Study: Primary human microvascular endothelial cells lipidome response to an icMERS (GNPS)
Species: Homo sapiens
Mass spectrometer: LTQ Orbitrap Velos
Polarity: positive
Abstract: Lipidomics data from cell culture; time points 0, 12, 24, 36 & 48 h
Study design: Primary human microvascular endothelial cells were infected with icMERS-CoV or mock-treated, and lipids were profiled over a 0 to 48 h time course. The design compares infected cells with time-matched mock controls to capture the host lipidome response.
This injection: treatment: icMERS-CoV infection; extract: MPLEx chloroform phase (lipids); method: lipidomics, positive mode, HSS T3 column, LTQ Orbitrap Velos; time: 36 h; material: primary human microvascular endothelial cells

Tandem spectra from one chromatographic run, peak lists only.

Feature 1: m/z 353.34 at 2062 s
95.1168 <68>
97.0936 <107>
109.0797 <160>
111.1173 <97>
123.1048 <136>
125.1200 <104>
137.1025 <78>
149.1222 <197>
151.1837 <87>
167.2151 <89>
191.2003 <239>
277.2607 <70>
317.3360 <517>
335.3337 <999>

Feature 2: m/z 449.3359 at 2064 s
109.1189 <56>
137.1574 <48>
165.1749 <51>
193.1804 <48>
323.3540 <39>
375.4184 <46>
389.4757 <85>
391.4315 <107>
393.3902 <79>
403.4733 <67>
413.4546 <122>
430.8280 <52>
431.4456 <999>
432.3165 <54>

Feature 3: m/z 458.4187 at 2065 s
190.9921 <65>
233.1751 <72>
332.3152 <61>
361.3943 <51>
400.3920 <48>
401.6544 <53>
402.2921 <461>
403.3206 <268>
407.4443 <51>
413.3588 <53>
423.4024 <135>
440.4807 <482>
441.3469 <999>
442.0432 <52>

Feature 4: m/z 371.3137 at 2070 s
101.0593 <389>
111.0437 <921>
129.0543 <999>
147.0649 <164>

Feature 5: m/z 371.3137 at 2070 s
111.0556 <61>
129.0356 <330>
147.0358 <285>
241.1304 <291>
259.1749 <999>
353.3940 <23>

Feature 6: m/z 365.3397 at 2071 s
95.0850 <445>
109.1009 <734>
113.0593 <999>
123.0802 <313>
123.1166 <778>
127.0751 <303>
137.0959 <383>
137.1323 <671>
151.1115 <284>
151.1478 <589>
155.1064 <386>
165.1637 <348>
347.3300 <342>
365.3407 <644>

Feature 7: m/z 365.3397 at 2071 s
169.1287 <114>
197.1566 <153>
211.2474 <154>
225.1894 <188>
239.1746 <203>
253.1894 <173>
267.2345 <184>
281.2690 <262>
291.3003 <120>
295.3188 <139>
309.2720 <156>
319.3478 <309>
329.3340 <120>
347.3653 <999>

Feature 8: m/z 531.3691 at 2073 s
419.2946 <81>
433.3557 <24>
457.2651 <49>
459.4104 <26>
471.3513 <21>
473.3652 <52>
474.4726 <93>
475.2856 <999>
486.4263 <49>
489.3264 <56>
495.3757 <30>
512.7748 <49>
513.4257 <506>
514.5274 <26>

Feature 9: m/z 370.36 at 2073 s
123.1035 <39>
305.3195 <31>
314.1625 <47>
323.3990 <45>
324.3341 <45>
335.4111 <99>
352.3530 <999>
353.3376 <123>

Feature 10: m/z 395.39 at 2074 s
97.0705 <69>
109.0793 <148>
111.0982 <77>
123.0878 <92>
125.0872 <74>
151.1440 <141>
165.1590 <80>
191.1294 <79>
193.1498 <72>
233.2901 <71>
335.3507 <72>
351.3434 <94>
359.3525 <201>
377.3629 <999>

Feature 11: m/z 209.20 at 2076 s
123.0770 <42>
139.1024 <143>
149.0068 <993>
151.1475 <23>
153.1931 <27>
165.1275 <28>
167.1431 <591>
181.2058 <40>
191.1411 <999>

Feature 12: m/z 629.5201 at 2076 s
363.2739 <20>
364.2804 <10>
431.3357 <226>
461.3336 <33>
475.3986 <74>
487.3985 <33>
500.4056 <10>
517.3962 <429>
543.4603 <83>
557.4751 <10>
614.4985 <20>
629.5215 <999>

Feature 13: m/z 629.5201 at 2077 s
364.2859 <35>
431.3393 <208>
461.3836 <49>
475.4516 <28>
487.4110 <76>
517.4209 <999>
543.5030 <149>

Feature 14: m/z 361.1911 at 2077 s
249.0671 <222>
305.1295 <824>
361.1920 <999>

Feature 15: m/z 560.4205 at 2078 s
417.4139 <116>
441.3730 <93>
473.2994 <999>
486.4790 <83>
502.5493 <144>
503.4837 <147>
504.4528 <220>
514.4659 <114>
515.4184 <231>
525.5221 <77>
541.4725 <156>
542.4899 <574>
543.4197 <331>
552.1732 <89>

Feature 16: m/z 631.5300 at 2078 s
364.2775 <11>
431.3356 <22>
432.3385 <59>
433.3415 <31>
475.3986 <28>
476.4031 <71>
477.4067 <28>
517.3958 <20>
518.4008 <167>
519.4033 <128>
544.4637 <24>
545.4667 <24>
616.5059 <11>
631.5297 <999>

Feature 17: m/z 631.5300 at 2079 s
431.3688 <58>
432.3744 <136>
433.3572 <71>
462.3297 <33>
475.4409 <42>
476.4188 <84>
477.4247 <43>
488.4549 <55>
489.4310 <27>
517.5860 <202>
518.4575 <999>
519.3778 <645>
544.4888 <111>
545.4825 <78>

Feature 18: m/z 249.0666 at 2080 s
123.1570 <136>
133.1420 <106>
149.1495 <150>
150.9992 <178>
161.1375 <138>
165.1692 <175>
175.1718 <134>
176.1401 <117>
193.2491 <183>
203.1647 <175>
205.2340 <104>
207.2203 <186>
221.1477 <159>
231.2281 <999>

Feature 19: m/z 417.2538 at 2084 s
305.1293 <121>
306.1329 <229>
361.1919 <191>
362.1952 <999>

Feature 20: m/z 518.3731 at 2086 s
361.1919 <679>
417.2545 <999>
432.3384 <64>
473.3164 <503>

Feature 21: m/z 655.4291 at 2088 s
385.3198 <42>
417.4941 <43>
521.2586 <42>
529.4922 <142>
543.4501 <439>
567.4725 <64>
579.8448 <55>
581.4498 <81>
595.4595 <49>
597.2397 <128>
599.3628 <222>
610.3751 <36>
637.6227 <277>
638.4267 <999>

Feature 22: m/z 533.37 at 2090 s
375.3261 <41>
445.4223 <45>
457.4078 <44>
459.4539 <43>
473.5225 <174>
474.3867 <346>
475.4936 <298>
476.4619 <62>
477.3648 <70>
487.4485 <60>
488.5175 <76>
497.5315 <116>
515.4587 <999>
516.4468 <126>

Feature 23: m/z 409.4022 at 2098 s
95.0851 <504>
97.1007 <685>
109.1009 <999>
111.1164 <700>
123.1166 <996>
125.1322 <305>
137.1323 <561>
149.1322 <183>
151.1478 <550>
163.1479 <184>
165.1635 <303>
191.1797 <155>
297.1843 <151>
353.2462 <350>

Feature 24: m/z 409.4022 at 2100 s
109.0950 <107>
111.1192 <79>
123.0953 <145>
125.1151 <99>
137.1598 <80>
151.1470 <180>
165.1860 <90>
179.1970 <70>
193.2389 <86>
349.4061 <54>
351.3701 <51>
353.2833 <160>
373.4232 <171>
391.4201 <999>

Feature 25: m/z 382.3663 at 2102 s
270.3009 <36>
282.2932 <72>
284.3061 <68>
298.3239 <27>
322.3557 <81>
323.3104 <131>
324.3769 <92>
327.2584 <26>
346.3190 <30>
352.4363 <46>
354.3851 <999>
364.3492 <780>
365.3350 <119>
382.3631 <223>

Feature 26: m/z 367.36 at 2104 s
109.0865 <74>
123.1491 <120>
125.1592 <53>
137.1131 <117>
149.1511 <90>
151.1919 <73>
205.1788 <53>
207.1918 <53>
309.3106 <134>
311.2169 <80>
331.3402 <298>
349.3450 <999>
350.4126 <92>
367.3649 <154>

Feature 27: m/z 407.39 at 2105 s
95.1009 <37>
109.1055 <107>
111.1306 <45>
123.0940 <169>
137.0660 <70>
151.1627 <109>
165.1556 <107>
193.2026 <41>
295.1123 <155>
349.3768 <215>
351.2792 <48>
365.4293 <42>
371.3562 <111>
389.3714 <999>

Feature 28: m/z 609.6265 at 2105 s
227.2002 <578>
283.2630 <379>
298.3109 <251>
312.3252 <999>
352.3873 <187>
355.0707 <349>
439.2014 <542>
479.2305 <436>
495.2654 <224>
497.2415 <508>
535.2983 <698>
553.3069 <927>
591.3632 <274>
604.6206 <185>

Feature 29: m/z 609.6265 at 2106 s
283.3292 <80>
298.3429 <999>
299.2947 <63>
355.1250 <498>
535.5192 <92>
549.5833 <79>
551.4535 <120>
553.3879 <662>
554.3480 <178>
574.5756 <93>
590.8852 <95>
591.5544 <388>
592.6201 <329>
598.2465 <201>

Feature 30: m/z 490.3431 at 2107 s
94.0011 <226>
111.8415 <269>
136.9171 <217>
153.9052 <199>
154.1800 <209>
215.2463 <216>
240.9483 <215>
263.8971 <255>
286.9456 <184>
295.7463 <225>
303.3381 <230>
378.1889 <640>
378.2956 <999>
434.2531 <353>

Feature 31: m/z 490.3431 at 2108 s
151.1722 <36>
329.2766 <119>
377.2015 <25>
378.3763 <114>
430.4268 <38>
431.8074 <26>
434.4193 <266>
446.5271 <25>
454.8250 <80>
455.4658 <104>
471.7873 <84>
472.5171 <399>
473.3319 <999>
474.1942 <43>

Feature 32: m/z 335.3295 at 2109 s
95.0851 <94>
97.0644 <68>
97.1007 <97>
109.1008 <163>
111.1165 <89>
121.1008 <72>
123.1166 <193>
125.0959 <114>
137.1322 <82>
149.1322 <83>
167.1428 <115>
191.1792 <93>
317.3199 <83>
335.3322 <999>

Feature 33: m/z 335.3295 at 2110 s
95.0734 <109>
97.0413 <125>
109.1150 <169>
123.1216 <246>
125.0906 <150>
137.1120 <106>
149.1384 <110>
165.1829 <101>
167.1253 <387>
177.2191 <89>
191.1843 <314>
233.2031 <119>
317.2980 <999>
335.3260 <232>

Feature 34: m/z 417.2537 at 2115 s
249.0671 <24>
305.1294 <252>
361.1918 <999>
417.2545 <138>

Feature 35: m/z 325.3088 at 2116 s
69.0805 <697>
111.1052 <63>
123.0732 <103>
125.1505 <90>
137.0938 <127>
227.2580 <77>
255.3099 <114>
257.2701 <943>
267.2866 <86>
269.3086 <61>
279.3058 <150>
280.2447 <59>
289.3026 <317>
307.2921 <999>

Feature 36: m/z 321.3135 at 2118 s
95.0851 <118>
97.1007 <143>
109.1009 <115>
111.0801 <35>
111.1165 <86>
121.1009 <56>
123.1166 <84>
135.1167 <73>
137.1323 <40>
149.1322 <63>
163.1478 <35>
265.0620 <33>
303.3042 <217>
321.3142 <999>

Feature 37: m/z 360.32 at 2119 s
107.0725 <20>
163.1094 <22>
191.1022 <22>
195.9064 <22>
209.0512 <19>
249.0671 <373>
305.1294 <960>
309.3254 <21>
360.3235 <999>

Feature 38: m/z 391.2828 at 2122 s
71.0922 <121>
113.0703 <323>
148.9931 <999>
167.0092 <190>
261.1413 <131>
279.1218 <857>
335.3637 <22>
373.4040 <129>

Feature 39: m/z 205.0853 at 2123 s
107.0852 <425>
115.9081 <262>
121.1002 <475>
122.1558 <269>
135.0797 <496>
135.1166 <999>
149.1322 <543>
152.0524 <258>
205.0862 <683>

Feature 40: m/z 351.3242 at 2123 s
95.0851 <626>
97.1007 <376>
109.1008 <936>
111.1165 <336>
123.1166 <938>
137.1323 <999>
151.1479 <488>
165.1271 <244>
165.1635 <288>
179.1428 <245>
179.1793 <343>
183.1376 <482>
333.3145 <571>
351.3221 <777>

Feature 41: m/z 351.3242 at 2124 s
123.1096 <71>
137.1282 <71>
165.1536 <94>
179.1620 <82>
183.1289 <81>
207.1919 <123>
225.2133 <102>
239.2140 <107>
253.2168 <128>
267.2576 <174>
281.2564 <103>
305.3456 <105>
315.3367 <128>
333.3646 <999>

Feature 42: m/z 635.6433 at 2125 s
108.1296 <30>
171.1870 <30>
193.9718 <35>
279.0403 <32>
281.9919 <38>
321.9769 <30>
417.6945 <33>
467.1973 <147>
523.2592 <999>
537.5484 <37>
571.5837 <34>
579.3220 <482>
589.5126 <31>
634.0194 <34>

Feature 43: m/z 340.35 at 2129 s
213.2472 <21>
227.2062 <26>
242.2719 <28>
270.3136 <32>
284.3070 <27>
296.3700 <98>
303.3648 <39>
305.3292 <437>
323.3633 <999>

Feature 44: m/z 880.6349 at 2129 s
171.1376 <31>
199.1690 <173>
227.2001 <999>
255.2314 <189>
283.2626 <37>

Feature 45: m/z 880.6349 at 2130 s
199.0938 <147>
227.1115 <999>
255.2341 <300>
283.2523 <95>
487.4133 <42>
515.4343 <23>
621.6393 <21>
793.5544 <45>
821.6664 <29>
862.5815 <38>
863.6300 <222>

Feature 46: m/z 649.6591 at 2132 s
312.3146 <999>
321.3585 <25>
338.3459 <371>
589.4956 <43>
593.3523 <41>
631.5248 <62>
632.4945 <32>

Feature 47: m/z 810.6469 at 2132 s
120.9651 <86>
145.1315 <37>
184.0730 <999>
207.9974 <420>
227.1990 <157>
339.2887 <46>
361.1908 <74>
417.2564 <114>
544.4009 <42>
546.6058 <41>
603.5350 <101>
625.5228 <108>
633.9518 <37>
679.3124 <40>

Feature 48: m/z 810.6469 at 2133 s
361.2225 <36>
417.2440 <141>
473.2809 <999>
625.5891 <153>
751.7106 <33>
792.5656 <32>
793.7399 <44>

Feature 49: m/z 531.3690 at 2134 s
227.2242 <29>
325.1798 <48>
377.2737 <29>
457.4482 <37>
471.4917 <62>
473.5665 <99>
474.5167 <86>
475.3366 <510>
486.4256 <56>
489.4413 <72>
495.8053 <39>
501.5742 <29>
513.4526 <999>
514.3223 <98>

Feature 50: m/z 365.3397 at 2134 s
95.0851 <460>
97.1008 <304>
109.1009 <870>
113.0594 <999>
123.0801 <316>
123.1166 <824>
127.0750 <319>
137.0959 <375>
137.1323 <769>
151.1478 <605>
155.1064 <394>
179.1431 <293>
347.3302 <374>
365.3421 <608>

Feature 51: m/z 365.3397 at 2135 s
137.1221 <130>
169.2021 <124>
197.1684 <165>
211.1852 <207>
225.1938 <209>
239.2063 <206>
253.2251 <201>
267.2232 <210>
281.2509 <268>
291.2913 <132>
295.2719 <183>
309.3863 <147>
319.3413 <258>
347.3365 <999>

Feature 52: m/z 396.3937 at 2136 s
109.1204 <73>
151.1047 <49>
152.1760 <55>
323.3881 <160>
327.2030 <111>
336.3370 <154>
337.3481 <54>
338.3835 <84>
354.3462 <326>
360.4256 <237>
368.4393 <275>
378.3666 <999>
379.3067 <139>
396.3990 <286>

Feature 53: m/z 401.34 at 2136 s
95.0850 <48>
175.1115 <73>
189.1270 <46>
203.1425 <33>
217.1588 <44>
229.1582 <47>
257.1898 <67>
271.2053 <62>
325.2882 <40>
329.2832 <62>
355.3351 <71>
365.3194 <175>
383.3301 <815>
401.3405 <999>

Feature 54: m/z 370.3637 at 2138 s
123.1042 <27>
296.2972 <57>
310.3250 <29>
314.3099 <462>
325.3492 <70>
328.4007 <23>
334.4001 <72>
335.3493 <180>
340.4089 <29>
352.3843 <999>
353.3360 <143>

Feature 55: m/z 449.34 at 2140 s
109.1021 <43>
123.0913 <112>
125.1245 <36>
165.1940 <59>
179.2011 <39>
321.3413 <33>
389.4220 <59>
391.3017 <96>
393.2677 <57>
413.4713 <98>
419.5112 <36>
421.4659 <43>
431.3890 <999>
432.4879 <65>

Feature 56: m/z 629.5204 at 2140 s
363.2733 <21>
431.3359 <233>
444.3431 <9>
461.3338 <29>
475.3987 <76>
487.3993 <34>
500.4062 <11>
517.3964 <440>
543.4605 <89>
555.4620 <9>
557.4764 <12>
614.4980 <20>
629.5217 <999>

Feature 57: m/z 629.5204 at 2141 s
364.3013 <35>
431.3615 <198>
461.3396 <50>
475.4429 <27>
487.4467 <77>
517.4153 <999>
543.4993 <150>
599.5657 <20>

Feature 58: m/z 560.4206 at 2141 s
387.3571 <102>
442.4343 <92>
473.4291 <999>
475.4084 <96>
476.4294 <167>
503.4312 <84>
504.4256 <81>
514.7444 <175>
515.5054 <232>
516.3997 <81>
525.3939 <136>
541.5046 <206>
542.4982 <847>
543.4440 <504>

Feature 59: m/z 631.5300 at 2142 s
364.2780 <17>
431.3354 <52>
432.3390 <132>
433.3419 <71>
475.3985 <26>
476.4023 <69>
477.4049 <40>
488.4009 <16>
517.3964 <55>
518.3993 <259>
519.4021 <210>
544.4639 <44>
545.4661 <47>
631.5281 <999>

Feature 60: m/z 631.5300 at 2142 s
364.3008 <27>
365.3160 <26>
431.3878 <79>
432.3714 <189>
433.3704 <74>
462.4007 <42>
475.4402 <26>
476.4314 <54>
488.4499 <67>
489.4437 <33>
518.4979 <999>
519.4032 <508>
544.4921 <135>
545.5035 <80>

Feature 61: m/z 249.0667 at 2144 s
109.1369 <251>
111.1247 <375>
123.1424 <507>
132.1163 <316>
147.1000 <201>
149.0607 <609>
151.1432 <385>
160.1980 <216>
171.1220 <223>
189.1579 <758>
193.0958 <296>
203.1580 <389>
221.2630 <236>
249.0683 <999>

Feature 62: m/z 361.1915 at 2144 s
249.0671 <274>
250.0704 <115>
305.1296 <867>
306.1331 <564>
361.1923 <999>

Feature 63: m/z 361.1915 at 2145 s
249.0954 <30>
250.2061 <33>
305.1744 <544>
306.1469 <999>
344.4000 <42>
345.2122 <29>

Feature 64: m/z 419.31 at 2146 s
109.1004 <24>
123.1165 <41>
135.0811 <22>
137.1325 <20>
149.0231 <999>
167.0330 <33>
306.1308 <35>
307.1353 <45>
362.1946 <96>
363.1982 <260>

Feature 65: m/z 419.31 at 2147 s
71.0524 <139>
85.1201 <296>
113.1095 <104>
127.0935 <956>
141.1857 <99>
148.9976 <87>
261.0805 <153>
275.1082 <999>
279.0943 <72>
289.2556 <74>
293.1649 <430>
362.2108 <71>
363.2713 <287>
401.4118 <101>

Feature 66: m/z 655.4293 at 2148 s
475.4114 <210>
486.5051 <134>
529.1957 <141>
543.3988 <999>
570.4478 <119>
579.6613 <122>
581.6177 <116>
595.4322 <276>
597.5036 <214>
599.3685 <727>
611.7430 <121>
620.6754 <138>
637.5151 <883>
638.4371 <362>

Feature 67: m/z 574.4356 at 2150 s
227.1735 <956>
228.2764 <245>
255.2654 <999>
256.2493 <479>
427.4070 <179>
462.3896 <327>
473.4213 <261>
516.3867 <233>
518.4662 <191>
529.4266 <232>
555.4482 <174>
556.5710 <876>
557.4562 <527>
565.5431 <391>

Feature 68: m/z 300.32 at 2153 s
240.1225 <14>
244.2011 <24>
265.0056 <21>
272.2901 <34>
283.2787 <30>
300.3196 <999>

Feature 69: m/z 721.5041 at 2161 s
109.9304 <57>
123.0811 <75>
152.0199 <46>
158.9070 <53>
161.0845 <47>
184.0731 <999>
211.2493 <59>
222.0137 <54>
325.3890 <66>
473.2794 <49>
495.2662 <105>
551.3270 <189>
607.4077 <62>
661.4619 <93>

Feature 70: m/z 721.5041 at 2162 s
184.1484 <397>
298.3701 <194>
461.3882 <164>
605.4376 <169>
606.8360 <283>
623.6527 <173>
633.6140 <207>
647.4579 <162>
661.7092 <999>
663.5265 <459>
689.6758 <185>
703.5799 <848>
704.5699 <567>
713.7419 <164>

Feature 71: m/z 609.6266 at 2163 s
135.0795 <60>
312.3275 <132>
355.0694 <146>
439.2018 <325>
440.2069 <51>
479.2334 <369>
495.2664 <164>
497.2400 <380>
498.2451 <69>
535.2964 <497>
551.3260 <67>
553.3058 <999>
554.3062 <141>
591.3595 <295>

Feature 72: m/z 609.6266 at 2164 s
298.2376 <126>
312.3299 <999>
312.9433 <21>
355.0291 <95>
497.3328 <25>
549.6171 <20>
551.3831 <30>
552.4302 <31>
553.3301 <522>
554.3051 <114>
591.4783 <152>
592.6271 <70>

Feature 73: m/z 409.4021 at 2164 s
95.0850 <563>
97.1007 <514>
109.1008 <943>
111.1164 <664>
123.1165 <999>
125.1321 <299>
137.1322 <574>
149.1320 <161>
151.1479 <594>
163.1482 <170>
165.1635 <284>
191.1788 <158>
391.3928 <160>
409.4038 <285>

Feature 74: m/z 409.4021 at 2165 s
95.1341 <60>
109.1226 <124>
111.0944 <80>
123.1023 <153>
125.0948 <98>
137.1295 <90>
151.1161 <189>
165.1581 <130>
179.1652 <57>
193.1915 <114>
207.2239 <72>
233.1660 <51>
373.3803 <191>
391.4050 <999>

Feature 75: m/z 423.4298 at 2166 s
99.0946 <751>
123.1145 <178>
137.0839 <96>
140.1185 <647>
151.1014 <75>
155.1162 <402>
284.2951 <67>
349.3734 <72>
350.3543 <196>
367.2907 <537>
377.3264 <167>
387.3795 <114>
405.3815 <999>
406.3366 <246>

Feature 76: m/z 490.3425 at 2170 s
108.9443 <29>
235.9305 <28>
237.1054 <28>
247.9517 <27>
280.0611 <31>
321.1241 <99>
322.1285 <184>
352.7714 <25>
377.1870 <404>
378.1900 <999>
434.2520 <275>

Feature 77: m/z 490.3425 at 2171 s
378.2046 <87>
432.3620 <23>
433.2634 <230>
434.2269 <999>
455.2722 <36>
472.4113 <205>
473.3676 <160>

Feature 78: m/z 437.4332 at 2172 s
95.0896 <226>
97.1272 <207>
109.0927 <480>
111.0684 <354>
123.1044 <525>
125.1303 <345>
137.1362 <370>
151.1563 <640>
165.1685 <369>
191.2006 <198>
193.1710 <531>
401.4394 <471>
419.4052 <999>
420.3232 <195>

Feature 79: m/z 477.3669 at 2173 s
109.0698 <64>
123.0780 <63>
137.1571 <31>
151.0433 <101>
165.1552 <41>
300.2776 <46>
349.3611 <30>
419.3514 <36>
420.3354 <73>
421.2862 <154>
431.4426 <44>
441.4591 <93>
459.4522 <999>
460.3730 <108>

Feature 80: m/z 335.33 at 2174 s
95.0850 <110>
97.1007 <107>
109.1008 <209>
111.1166 <97>
121.1007 <89>
123.1165 <233>
125.0957 <120>
137.1322 <83>
149.1322 <123>
151.1479 <71>
167.1427 <133>
191.1794 <91>
317.3199 <75>
335.3303 <999>

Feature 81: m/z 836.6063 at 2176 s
227.1817 <999>
255.2834 <37>
487.4045 <44>
651.5934 <150>
818.6617 <24>
819.6538 <181>

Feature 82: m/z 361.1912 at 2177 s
249.0671 <211>
305.1293 <788>
361.1919 <999>

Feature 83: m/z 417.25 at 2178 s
305.1291 <150>
361.1917 <999>
417.2543 <196>

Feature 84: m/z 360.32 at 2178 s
96.1028 <6>
151.9751 <6>
154.9933 <7>
227.7481 <6>
249.0673 <52>
288.7986 <7>
301.0882 <8>
305.1292 <305>
305.7148 <7>
338.7576 <7>
360.3230 <999>

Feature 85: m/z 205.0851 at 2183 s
93.0697 <428>
95.0413 <425>
97.9038 <357>
115.0119 <411>
115.9495 <345>
121.1009 <585>
135.1164 <847>
149.1322 <999>
177.0919 <581>
177.1266 <525>
185.2309 <395>
205.0873 <828>

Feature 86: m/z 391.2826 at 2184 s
71.0620 <131>
113.1122 <260>
149.0252 <999>
167.0162 <194>
260.3010 <25>
261.1470 <127>
279.1227 <879>
333.3329 <25>
373.3233 <125>

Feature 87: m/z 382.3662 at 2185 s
95.0850 <56>
97.1007 <37>
99.0436 <66>
109.1008 <42>
270.3157 <26>
282.3155 <57>
284.3307 <293>
298.3099 <34>
322.3457 <221>
323.3301 <999>
340.3557 <40>
352.3568 <55>
354.3725 <130>
364.3636 <112>

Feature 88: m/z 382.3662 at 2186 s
296.2990 <20>
323.3693 <350>
327.2733 <40>
336.3780 <43>
346.3242 <54>
354.4025 <999>
355.3462 <21>
364.4007 <861>
365.3806 <124>

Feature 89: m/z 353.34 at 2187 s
109.0902 <51>
115.0904 <52>
143.1531 <66>
167.1447 <107>
191.1819 <72>
193.2016 <42>
213.2625 <35>
255.2661 <41>
283.3515 <37>
295.3674 <105>
297.3291 <93>
317.3574 <305>
321.3448 <59>
335.3196 <999>

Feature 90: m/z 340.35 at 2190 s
111.1201 <22>
213.1981 <22>
227.2534 <26>
241.2333 <28>
242.2412 <32>
255.2502 <20>
256.3101 <30>
284.3393 <37>
296.3280 <28>
303.3312 <47>
305.3435 <460>
322.3310 <164>
323.3750 <999>

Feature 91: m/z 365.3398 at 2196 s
95.0851 <440>
109.1008 <827>
113.0593 <999>
123.0802 <316>
123.1165 <809>
127.0751 <295>
137.0959 <416>
137.1322 <724>
151.1478 <636>
155.1062 <409>
165.1634 <320>
179.1427 <303>
347.3304 <330>
365.3401 <665>
